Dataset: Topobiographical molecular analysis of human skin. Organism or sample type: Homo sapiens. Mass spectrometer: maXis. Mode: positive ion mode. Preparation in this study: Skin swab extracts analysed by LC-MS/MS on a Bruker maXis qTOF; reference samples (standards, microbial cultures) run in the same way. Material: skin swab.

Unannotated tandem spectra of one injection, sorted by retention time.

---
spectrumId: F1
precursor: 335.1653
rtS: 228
peaks:
  101.9553: 31
  105.0336: 66
  116.0632: 41
  137.0562: 45
  149.0559: 81
  150.0608: 100
  159.1155: 31
  168.9922: 41
  199.0048: 38
  201.0434: 36
  209.9839: 33
  210.0789: 33
  230.1462: 39
  242.1554: 34
  257.0997: 31
  293.1714: 33
  296.1884: 30
  297.1921: 31
  299.1899: 30
  303.1128: 33
  311.1824: 34
  315.1899: 53
  317.2405: 30
  319.1130: 33
  319.1877: 28
  333.1633: 59
  333.2092: 48

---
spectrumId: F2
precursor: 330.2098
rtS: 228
peaks:
  95.0501: 8
  105.0320: 29
  106.0344: 7
  109.0631: 7
  125.0610: 8
  133.0293: 9
  135.0780: 7
  143.0676: 7
  146.1037: 7
  149.0569: 100
  149.0925: 17
  150.0635: 15
  169.0465: 7
  180.9244: 7
  189.1646: 7
  191.1082: 8
  197.1173: 11
  198.0692: 8
  206.1125: 8
  207.0956: 8
  209.1138: 27
  213.0430: 8
  216.9991: 8
  225.0116: 8
  238.1440: 8
  266.1778: 7
  276.1662: 9
  277.1817: 15
  278.1986: 8
  283.0809: 6
  295.1873: 54
  296.1925: 13
  303.1591: 5
  305.0875: 8
  306.1164: 7
  314.2059: 7

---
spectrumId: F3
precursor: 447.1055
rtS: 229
peaks:
  103.0512: 5
  115.0521: 10
  117.0675: 10
  127.0496: 4
  130.0355: 9
  143.0479: 5
  145.0607: 14
  147.0413: 9
  155.0585: 7
  159.0438: 7
  167.0660: 10
  171.0413: 5
  173.0581: 26
  175.0346: 4
  189.0524: 10
  190.0610: 22
  191.0656: 8
  205.0826: 18
  209.0550: 5
  217.0469: 48
  218.0502: 8
  231.0652: 11
  249.0739: 100
  250.0770: 11
  251.1596: 8
  269.0367: 5
  271.0919: 6
  293.0675: 5
  299.0865: 8
  331.1150: 33
  332.1165: 12
  357.1303: 12
  383.1099: 10
  384.1101: 6
  385.1254: 18
  386.1294: 5

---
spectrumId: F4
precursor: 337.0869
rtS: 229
peaks:
  106.0323: 16
  124.0084: 16
  132.0817: 17
  160.0788: 14
  167.0363: 15
  167.0723: 24
  169.0879: 17
  181.9716: 15
  197.0129: 19
  199.0525: 19
  200.0467: 17
  214.9947: 14
  215.0209: 26
  217.0645: 18
  223.1259: 17
  225.0056: 14
  242.9884: 17
  253.9819: 14
  264.2002: 15
  266.0287: 17
  267.0219: 24
  267.1323: 15
  269.0660: 15
  271.1114: 17
  277.1517: 15
  278.0826: 15
  290.1800: 19
  296.0961: 18
  297.0581: 22
  305.0717: 16
  306.0726: 15
  307.0334: 16
  317.1768: 15
  334.1786: 15
  335.1768: 100
  335.2202: 22

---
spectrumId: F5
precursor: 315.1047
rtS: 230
peaks:
  105.0326: 24
  113.1114: 4
  132.9697: 5
  136.0804: 5
  139.1121: 5
  141.0180: 4
  142.9844: 5
  148.9022: 5
  149.0583: 100
  150.0623: 14
  151.0644: 4
  153.0860: 4
  173.0560: 4
  173.1205: 4
  177.0885: 9
  180.0377: 5
  197.0659: 5
  203.0981: 5
  203.1434: 5
  204.0029: 4
  209.0994: 6
  211.1263: 4
  215.0851: 4
  220.0469: 4
  223.0743: 5
  225.0740: 5
  226.0745: 10
  227.1011: 4
  233.1116: 4
  234.0882: 7
  241.1819: 4
  245.1627: 4
  257.0377: 5
  281.1753: 8
  301.0685: 5
  313.1564: 10

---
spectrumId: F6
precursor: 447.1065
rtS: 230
peaks:
  115.0521: 11
  117.0686: 6
  145.0632: 8
  155.0570: 4
  159.0421: 4
  171.0423: 3
  173.0571: 10
  189.0519: 5
  190.0595: 12
  205.0831: 4
  208.0488: 4
  209.0566: 4
  210.0656: 10
  217.0473: 29
  218.0511: 5
  238.0594: 7
  239.0641: 3
  241.0468: 6
  249.0738: 40
  250.0767: 5
  251.1592: 4
  254.0564: 4
  255.0618: 8
  256.0701: 6
  271.0925: 6
  285.0733: 5
  293.0621: 4
  299.0887: 7
  301.0670: 5
  307.0555: 4
  316.0930: 3
  330.1077: 8
  331.1157: 100
  332.1193: 13
  383.1094: 17
  385.1244: 7

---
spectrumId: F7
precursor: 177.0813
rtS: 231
peaks:
  92.0542: 2
  105.0319: 100
  106.0356: 9
  113.0586: 2
  115.0523: 2
  123.0430: 15
  124.0452: 3
  129.0192: 8
  129.8451: 2
  163.0214: 2
  165.0423: 2
  175.0127: 2
  175.1458: 4

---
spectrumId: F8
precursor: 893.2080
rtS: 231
peaks:
  115.0515: 3
  117.0676: 8
  123.0412: 3
  145.0626: 22
  146.0666: 4
  155.0683: 22
  173.0572: 14
  189.0527: 18
  190.0566: 4
  192.0742: 3
  205.0842: 5
  217.0471: 35
  218.0504: 5
  231.0636: 17
  232.0667: 4
  242.0172: 4
  249.0735: 100
  250.0773: 14
  251.0784: 6
  260.0307: 4
  271.0946: 3
  275.0526: 82
  276.0552: 13
  277.0533: 3
  293.0638: 48
  294.0655: 6
  325.1016: 3
  331.1122: 8
  340.0938: 3
  355.1122: 6
  401.1246: 3
  402.1268: 3
  411.1041: 7
  429.1188: 6
  447.1234: 6
  695.1400: 3

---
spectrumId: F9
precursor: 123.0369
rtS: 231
peaks:
  104.0173: 9
  105.0313: 100
  107.0852: 10

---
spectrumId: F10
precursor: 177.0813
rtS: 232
peaks:
  105.0312: 100
  106.0346: 8
  116.9753: 5
  119.0869: 14
  120.0857: 5
  123.0430: 27
  124.0438: 5
  129.0199: 6
  141.0535: 6
  141.0865: 6
  142.0825: 7
  144.9812: 6
  145.0171: 5
  147.0308: 9
  149.0309: 5
  156.0284: 5
  156.0496: 7
  163.1331: 5
  164.0685: 4
  165.0404: 6
  170.0462: 5

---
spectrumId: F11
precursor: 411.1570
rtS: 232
peaks:
  105.0320: 4
  160.9888: 4
  178.9994: 2
  197.0094: 3
  217.0816: 100
  218.0852: 12
  223.0783: 13
  224.0823: 3
  232.0837: 6
  287.0498: 2
  305.0555: 2
  311.1207: 8

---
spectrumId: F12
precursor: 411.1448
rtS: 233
peaks:
  121.0966: 3
  125.0934: 7
  127.0736: 3
  167.0312: 4
  179.0004: 6
  183.0940: 4
  194.0771: 3
  199.0891: 4
  201.0097: 4
  210.1540: 4
  214.0744: 4
  215.0677: 4
  217.0810: 100
  218.0840: 11
  219.0571: 4
  223.0768: 14
  225.0773: 8
  225.1131: 4
  225.1817: 4
  231.1186: 4
  232.1262: 4
  239.1085: 3
  249.1479: 4
  251.0407: 6
  273.9966: 4
  280.1088: 4
  305.0545: 4
  311.1178: 7
  312.1267: 4
  324.1477: 4
  373.2101: 6
  374.2345: 7
  396.2242: 4
  409.2083: 5
  409.2603: 4
  409.4198: 4

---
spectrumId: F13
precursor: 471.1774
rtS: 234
peaks:
  105.0704: 5
  106.0345: 10
  128.0639: 6
  129.0711: 6
  135.1082: 6
  143.0839: 6
  147.0811: 6
  149.0989: 6
  150.0959: 6
  160.9894: 10
  162.0645: 7
  167.0981: 6
  171.0326: 6
  178.0692: 5
  197.0096: 16
  209.0657: 6
  211.1641: 6
  218.0726: 6
  219.1161: 5
  227.1252: 6
  233.0767: 19
  237.0930: 6
  249.1164: 9
  261.1071: 41
  262.1090: 6
  279.0508: 11
  283.2589: 6
  294.1291: 7
  296.0621: 6
  297.0620: 17
  298.0641: 8
  309.1461: 100
  310.1468: 32
  373.2498: 6
  433.2465: 6
  451.1604: 8

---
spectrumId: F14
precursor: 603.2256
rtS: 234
peaks:
  105.0337: 4
  107.0811: 4
  125.0935: 3
  131.0920: 3
  133.0936: 3
  139.0771: 3
  149.0625: 3
  165.1225: 4
  171.1028: 3
  195.0673: 4
  211.0687: 4
  234.1328: 3
  261.1094: 19
  262.1111: 5
  290.0414: 5
  304.1073: 4
  323.0999: 3
  329.0162: 4
  365.1337: 100
  366.1382: 21
  367.1376: 7
  367.2077: 4
  402.0792: 4
  407.1863: 5
  409.1746: 4
  414.0674: 3
  421.1449: 4
  421.7041: 4
  439.2260: 4
  497.7082: 3
  522.2886: 4
  524.1805: 3
  545.3608: 4
  570.2603: 4
  571.1675: 4
  597.1188: 3

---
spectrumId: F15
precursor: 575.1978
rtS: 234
peaks:
  111.0782: 6
  144.9622: 5
  162.9758: 5
  194.9534: 5
  198.0526: 5
  200.0329: 5
  231.0975: 5
  237.1175: 6
  245.0657: 5
  250.1438: 5
  255.1113: 5
  258.0923: 5
  261.1059: 31
  262.1053: 8
  280.0723: 5
  292.6817: 5
  297.0790: 5
  333.1910: 5
  336.1298: 5
  336.1772: 5
  337.1022: 100
  338.1035: 25
  338.6569: 7
  339.1099: 14
  341.6784: 5
  365.1342: 14
  366.1334: 8
  383.1438: 8
  455.2193: 5
  471.0972: 5
  475.6911: 5
  477.7009: 5
  488.1209: 5
  500.5643: 6
  523.0795: 6
  524.3671: 5

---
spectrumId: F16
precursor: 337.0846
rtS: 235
peaks:
  105.0304: 19
  107.0858: 12
  116.9818: 10
  137.0959: 10
  151.0620: 11
  153.0872: 12
  167.0647: 11
  188.0562: 10
  206.9985: 11
  216.1216: 12
  217.9581: 10
  221.1544: 10
  225.0117: 10
  227.0443: 10
  239.1055: 10
  247.1592: 11
  253.0799: 12
  262.1453: 10
  268.0367: 13
  269.0613: 9
  279.1148: 11
  283.0380: 11
  293.1546: 14
  295.0682: 7
  296.0394: 12
  296.0758: 10
  297.0622: 22
  308.0252: 7
  314.0607: 11
  319.0990: 10
  321.2121: 21
  335.1774: 100
  335.2167: 32

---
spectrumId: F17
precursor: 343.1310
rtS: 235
peaks:
  105.0320: 46
  105.0539: 6
  106.0371: 6
  107.0606: 6
  113.0565: 5
  127.0579: 7
  133.1018: 6
  135.0790: 6
  135.1151: 5
  153.0946: 7
  155.0639: 6
  159.1307: 6
  163.0732: 100
  164.0741: 19
  165.0797: 6
  171.1158: 6
  175.1049: 5
  185.1123: 8
  197.0156: 6
  201.1253: 6
  207.0557: 5
  219.0307: 5
  224.1239: 5
  244.0963: 7
  251.0408: 6
  254.1057: 5
  258.0348: 6
  282.1824: 5
  287.2076: 6
  291.1944: 6
  292.1989: 5
  300.2021: 6
  305.2212: 6
  309.2021: 10
  323.2214: 6
  341.1887: 9

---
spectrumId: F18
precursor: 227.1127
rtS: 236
peaks:
  95.0850: 50
  99.0415: 40
  113.0586: 40
  123.0759: 52
  123.1112: 42
  128.1201: 40
  149.0610: 48
  150.0618: 44
  158.1040: 44
  158.9977: 40
  160.9592: 40
  161.0348: 44
  163.9286: 44
  166.9747: 42
  181.1144: 40
  191.1413: 77
  191.9558: 40
  199.0947: 48
  207.1381: 35
  208.1155: 100
  209.1148: 46
  214.0775: 46
  216.0907: 46
  225.1087: 38

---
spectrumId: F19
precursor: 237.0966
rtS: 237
peaks:
  87.9837: 8
  105.0312: 42
  106.0313: 10
  111.0425: 8
  121.0244: 10
  122.0611: 8
  125.0178: 9
  139.0746: 8
  147.9842: 10
  156.0135: 8
  159.0779: 9
  163.0733: 100
  164.0743: 10
  169.0481: 9
  178.9949: 8
  186.1334: 8
  197.0130: 9
  204.1052: 11
  205.0778: 10
  212.0779: 9
  215.0443: 8
  219.1013: 8
  220.1381: 8
  221.0626: 8
  221.1129: 10
  230.1041: 10
  235.1310: 9

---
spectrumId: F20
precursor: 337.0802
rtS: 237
peaks:
  105.0309: 48
  121.0966: 38
  129.0738: 50
  130.0401: 44
  133.1027: 54
  140.1011: 42
  148.9896: 42
  149.0988: 37
  150.9862: 81
  154.0924: 40
  162.9960: 42
  194.0993: 44
  195.1116: 50
  199.0582: 37
  199.1479: 44
  221.9651: 37
  231.0883: 38
  236.0135: 37
  236.0868: 48
  238.1011: 52
  239.9626: 48
  241.1048: 79
  243.0939: 38
  247.1310: 40
  257.9881: 33
  265.1021: 38
  267.0279: 37
  276.0606: 46
  308.1388: 44
  311.0562: 35
  311.1299: 42
  319.1486: 37
  321.1443: 40
  321.9999: 42
  335.1791: 62
  335.2152: 100

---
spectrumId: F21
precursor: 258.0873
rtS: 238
peaks:
  105.0318: 41
  106.0340: 6
  117.0903: 3
  123.0445: 2
  163.0737: 100
  164.0771: 14
  165.0786: 2
  179.0004: 3
  197.0106: 4
  236.0853: 6
  239.1254: 36
  240.1278: 8
  245.0949: 3

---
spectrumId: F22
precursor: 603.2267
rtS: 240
peaks:
  247.1435: 2
  261.1067: 21
  262.1108: 3
  365.1340: 100
  365.1973: 3
  366.1361: 22
  433.1870: 3
  455.1766: 2

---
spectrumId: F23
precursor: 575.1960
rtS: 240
peaks:
  118.9793: 2
  170.0588: 2
  177.0808: 3
  179.0027: 2
  182.0896: 2
  197.0855: 2
  203.1123: 2
  205.0123: 2
  210.0963: 2
  227.1341: 2
  229.0979: 2
  249.1447: 2
  261.1077: 40
  262.1068: 8
  272.1125: 2
  323.1032: 2
  326.0763: 2
  332.6721: 3
  335.1752: 4
  337.1023: 100
  338.1056: 19
  339.1052: 7
  340.0720: 2
  382.1518: 2
  396.2914: 3
  421.1556: 4
  423.2035: 2
  429.1425: 2
  448.0447: 2
  484.1404: 3
  502.3181: 3
  505.2767: 3
  509.3472: 2
  516.2672: 2
  527.6453: 2
  572.2082: 2

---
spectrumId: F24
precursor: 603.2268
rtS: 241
peaks:
  105.0300: 10
  125.0566: 5
  125.0956: 5
  161.0928: 5
  167.0620: 5
  181.0555: 6
  191.0671: 5
  203.1378: 5
  209.1205: 5
  213.0422: 6
  217.0314: 5
  228.0579: 5
  229.0708: 5
  232.1261: 6
  243.1310: 5
  261.1077: 23
  262.0808: 5
  262.1102: 12
  276.1068: 5
  277.1418: 5
  329.0881: 5
  337.1048: 5
  359.0636: 6
  364.1789: 6
  365.1332: 100
  366.1370: 33
  367.1329: 8
  381.1342: 5
  405.1646: 5
  407.1258: 6
  417.7325: 5
  431.7081: 5
  452.1404: 5
  519.6698: 5
  528.8013: 5
  543.8062: 5

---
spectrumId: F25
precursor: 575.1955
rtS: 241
peaks:
  105.0316: 5
  115.0097: 5
  122.0985: 4
  151.0717: 4
  183.1326: 5
  205.0407: 5
  211.1061: 5
  217.0900: 5
  217.1281: 8
  220.0646: 5
  232.9629: 6
  254.0802: 6
  261.1071: 62
  262.1122: 13
  278.1589: 5
  307.1275: 4
  309.1167: 5
  337.1010: 100
  338.1046: 45
  339.1108: 5
  341.2336: 4
  365.1313: 25
  365.2231: 6
  366.1427: 6
  388.1057: 5
  403.1082: 7
  405.1625: 4
  421.1401: 17
  423.1462: 5
  423.2321: 6
  442.1055: 6
  468.2101: 6
  490.1520: 6
  539.3413: 5
  541.3840: 8
  555.0933: 5

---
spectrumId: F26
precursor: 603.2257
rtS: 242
peaks:
  101.9914: 3
  103.0482: 2
  164.0765: 3
  181.0421: 2
  182.9652: 3
  198.0160: 2
  215.0182: 2
  218.1311: 2
  231.1003: 2
  243.0844: 3
  245.0474: 3
  261.1068: 28
  262.1089: 6
  263.1181: 3
  266.0286: 3
  279.1378: 3
  283.0745: 2
  283.1481: 3
  287.1567: 3
  337.1033: 3
  360.7155: 3
  361.1725: 2
  363.1930: 2
  365.0192: 3
  365.1326: 100
  365.1892: 4
  366.1357: 31
  367.1344: 7
  368.1473: 2
  377.2625: 3
  407.3543: 2
  438.1512: 3
  461.1640: 2
  482.1386: 3
  516.1946: 3
  565.2145: 3

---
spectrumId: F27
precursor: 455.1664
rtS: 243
peaks:
  109.0631: 7
  111.0403: 8
  121.0659: 7
  121.1009: 8
  141.1053: 9
  165.0022: 7
  170.1080: 9
  179.0679: 9
  194.0853: 10
  203.0215: 8
  215.0170: 10
  219.1158: 10
  231.0519: 8
  235.0644: 10
  245.1346: 8
  249.1697: 9
  258.1017: 10
  261.1068: 100
  262.1098: 11
  263.0697: 8
  263.1052: 9
  281.0911: 8
  307.2040: 9
  311.1192: 8
  335.1969: 8
  336.1294: 9
  344.1226: 7
  352.1239: 7
  356.1122: 7
  360.1719: 8
  411.0665: 7
  422.1937: 8
  425.1729: 9
  453.2024: 12
  453.2654: 13
  453.3169: 8

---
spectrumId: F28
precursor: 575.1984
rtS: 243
peaks:
  125.0978: 4
  150.9788: 3
  160.9887: 10
  178.9968: 3
  191.1055: 5
  197.0064: 4
  222.0687: 3
  225.0801: 4
  231.1245: 4
  258.0473: 4
  261.1083: 51
  261.1481: 3
  262.1117: 13
  263.1126: 6
  281.0977: 4
  281.1777: 4
  335.1817: 3
  335.2205: 3
  337.1025: 100
  337.1657: 4
  338.1046: 28
  339.1117: 11
  340.0678: 15
  358.0818: 13
  359.0727: 4
  362.1707: 3
  365.1338: 4
  369.0591: 4
  376.0856: 4
  391.2492: 4
  418.6674: 4
  433.1673: 3
  448.2676: 4
  515.3322: 4
  537.3160: 4
  539.3549: 3

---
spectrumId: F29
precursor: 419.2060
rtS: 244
peaks:
  93.0709: 8
  145.0171: 7
  157.0822: 12
  175.0997: 7
  177.0993: 7
  177.9734: 7
  197.0045: 8
  197.1245: 8
  198.0132: 8
  213.1090: 46
  214.1181: 8
  215.0272: 8
  217.1392: 19
  217.1690: 8
  227.1264: 79
  228.1263: 13
  231.1210: 39
  235.1010: 7
  245.1348: 40
  246.1371: 8
  261.1084: 8
  265.1375: 9
  296.0960: 7
  302.1236: 7
  303.1439: 8
  320.1188: 8
  383.2069: 34
  384.2090: 9
  387.2296: 12
  401.1544: 8
  401.2154: 100
  402.2188: 26
  403.2212: 7
  415.0790: 14
  417.1743: 11
  419.2010: 10

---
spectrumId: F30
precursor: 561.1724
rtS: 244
peaks:
  105.0295: 7
  121.0965: 7
  127.0735: 7
  130.9985: 7
  131.0804: 7
  160.9908: 28
  171.0792: 9
  178.9995: 21
  180.0029: 12
  193.0094: 7
  197.0106: 31
  199.0188: 7
  201.0434: 7
  212.1299: 7
  215.0219: 17
  234.0322: 8
  261.1062: 30
  262.2320: 8
  295.0857: 18
  313.0951: 13
  321.1370: 11
  323.0775: 100
  324.0791: 14
  325.0784: 16
  325.1322: 7
  326.1120: 10
  339.2385: 7
  341.0881: 59
  342.0943: 13
  365.1275: 9
  366.1392: 7
  445.1283: 8
  482.1735: 8
  515.1934: 24
  516.1944: 8
  517.1963: 8

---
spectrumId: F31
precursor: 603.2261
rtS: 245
peaks:
  105.0320: 2
  105.0682: 3
  132.9720: 3
  163.0671: 3
  185.1311: 2
  187.0758: 3
  191.1495: 3
  204.9554: 3
  213.0344: 3
  224.0910: 3
  231.1675: 3
  243.1248: 3
  261.1073: 22
  262.1096: 12
  273.1252: 3
  289.0466: 2
  337.1057: 4
  343.1829: 3
  353.2218: 3
  365.1333: 100
  366.1372: 24
  367.1400: 6
  368.0554: 3
  383.1396: 3
  388.2115: 3
  409.1461: 3
  411.1432: 3
  436.1229: 3
  446.1110: 3
  448.2173: 3
  455.1978: 3
  463.1389: 3
  541.1389: 3
  545.6948: 3
  581.3566: 3
  582.3494: 3

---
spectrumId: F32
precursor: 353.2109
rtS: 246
peaks:
  105.0316: 23
  147.0377: 23
  157.0932: 23
  167.1058: 27
  183.1025: 26
  193.0372: 25
  215.0304: 30
  223.0774: 37
  240.0348: 30
  262.2193: 25
  265.0925: 25
  273.1910: 26
  275.0871: 30
  291.2005: 33
  297.1269: 27
  305.0719: 25
  306.2119: 23
  308.0377: 31
  335.2159: 21
  351.1689: 30
  351.2118: 100

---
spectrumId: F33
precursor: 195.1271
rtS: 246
peaks:
  105.0322: 100
  106.0340: 13
  109.0995: 4
  115.0076: 5
  121.1001: 5
  123.0429: 32
  124.0439: 5
  133.0949: 5
  135.1140: 5
  146.0774: 5
  149.1402: 5
  151.0400: 5
  152.0680: 5
  159.1206: 6
  160.9895: 4
  162.0583: 4
  172.1185: 5
  177.0884: 3
  177.1206: 4
  192.9874: 4

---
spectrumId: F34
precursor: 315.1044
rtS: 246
peaks:
  105.0328: 29
  106.0355: 9
  120.0836: 5
  122.1007: 6
  125.0927: 7
  128.0549: 5
  133.0992: 12
  137.0936: 5
  137.1331: 6
  145.0988: 5
  149.0583: 100
  149.1302: 5
  150.0593: 19
  151.0669: 11
  157.1007: 5
  173.1137: 6
  174.0515: 6
  174.1314: 6
  177.0884: 8
  178.0957: 5
  189.1189: 7
  196.1436: 5
  213.1680: 7
  219.1396: 5
  221.1928: 6
  230.1133: 6
  233.0996: 6
  236.0838: 6
  237.1114: 5
  238.1104: 5
  259.2050: 9
  277.2129: 12
  278.2174: 14
  295.2250: 10
  296.2289: 8
  313.1553: 12

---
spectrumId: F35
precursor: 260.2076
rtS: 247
peaks:
  106.0846: 30
  109.1006: 10
  117.0700: 10
  131.0760: 9
  139.0737: 11
  145.0268: 8
  147.1100: 9
  155.1431: 11
  157.0932: 10
  160.9970: 10
  171.1048: 10
  189.0116: 9
  198.1756: 8
  199.1666: 100
  199.2406: 13
  200.1734: 28
  209.0804: 12
  217.0826: 9
  227.1521: 9
  258.1721: 9
  258.2711: 9

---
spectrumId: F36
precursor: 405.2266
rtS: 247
peaks:
  97.0995: 3
  105.0663: 2
  107.0852: 4
  125.0939: 2
  143.1036: 4
  153.0922: 3
  171.0994: 4
  187.0297: 2
  189.1114: 11
  193.1228: 2
  199.1279: 4
  200.1368: 3
  209.1609: 2
  214.1823: 2
  217.1408: 16
  227.1266: 17
  228.1339: 4
  229.1259: 3
  245.1365: 34
  246.1403: 6
  285.1656: 3
  289.1380: 3
  293.2052: 3
  310.1139: 2
  313.1949: 2
  345.2561: 2
  369.2256: 19
  385.2531: 3
  387.2348: 100
  387.3034: 2
  388.2377: 29
  389.2420: 7
  403.2361: 2
  405.2230: 4

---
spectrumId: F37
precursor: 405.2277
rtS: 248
peaks:
  107.0832: 6
  121.0966: 5
  125.0917: 5
  143.1028: 11
  154.0949: 3
  155.1035: 5
  156.9960: 3
  163.0665: 4
  165.1250: 5
  171.0984: 20
  172.1008: 6
  189.1080: 18
  217.0900: 4
  217.1412: 35
  223.0808: 3
  227.1258: 25
  228.0549: 4
  245.1362: 34
  246.1396: 12
  261.0037: 4
  270.1303: 4
  277.2139: 6
  281.1279: 4
  293.2102: 5
  308.1527: 4
  310.1033: 4
  311.1194: 6
  351.2056: 4
  369.2241: 39
  385.2126: 5
  387.2350: 100
  388.2370: 34
  389.1993: 3
  389.2471: 6
  402.2345: 4
  403.2451: 6

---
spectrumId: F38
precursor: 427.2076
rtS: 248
peaks:
  106.9967: 27
  116.0675: 32
  120.9981: 27
  150.9862: 30
  153.0847: 23
  181.0261: 24
  181.1251: 27
  186.1226: 26
  207.1071: 23
  225.0474: 24
  227.0322: 31
  233.0760: 51
  233.1208: 29
  237.1450: 23
  239.1208: 23
  245.1423: 23
  282.0988: 29
  283.2018: 24
  285.0752: 23
  328.7168: 27
  331.1581: 32
  332.0813: 26
  334.1460: 27
  347.1685: 24
  355.1975: 28
  369.1842: 23
  373.0921: 28
  373.1843: 29
  373.2304: 27
  386.1655: 26
  389.0150: 26
  392.2450: 26
  393.2734: 26
  398.1618: 24
  425.2071: 33
  425.2475: 100

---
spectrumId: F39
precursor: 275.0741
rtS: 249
peaks:
  101.0559: 51
  105.0298: 100
  107.0831: 49
  133.9988: 40
  146.9966: 47
  159.1155: 43
  160.9893: 43
  161.0095: 45
  163.0736: 43
  163.1102: 51
  165.0891: 49
  173.1319: 43
  175.1073: 45
  183.0916: 47
  187.1443: 30
  194.1048: 40
  195.0421: 43
  197.0101: 47
  203.0981: 45
  213.0576: 45
  217.0314: 43
  217.0827: 83
  234.9517: 40
  244.1116: 49
  255.1111: 40
  257.0933: 45
  258.2422: 40
  259.1664: 45
  268.1504: 60
  273.1415: 45

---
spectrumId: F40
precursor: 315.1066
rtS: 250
peaks:
  97.1001: 4
  105.0322: 21
  109.0963: 3
  116.9968: 4
  117.0699: 4
  123.0427: 4
  125.0997: 7
  127.1063: 4
  133.0958: 3
  135.1150: 3
  142.1631: 4
  149.0580: 100
  150.0605: 15
  155.0984: 3
  163.0798: 4
  173.1136: 5
  177.0859: 6
  178.0955: 4
  189.0743: 4
  202.1076: 5
  206.0868: 4
  221.1099: 3
  223.9749: 4
  227.1070: 4
  233.1480: 3
  234.1113: 4
  240.1116: 4
  249.2200: 4
  275.0605: 5
  275.1199: 4
  277.2132: 8
  295.2258: 7
  313.1583: 6
  313.2692: 3
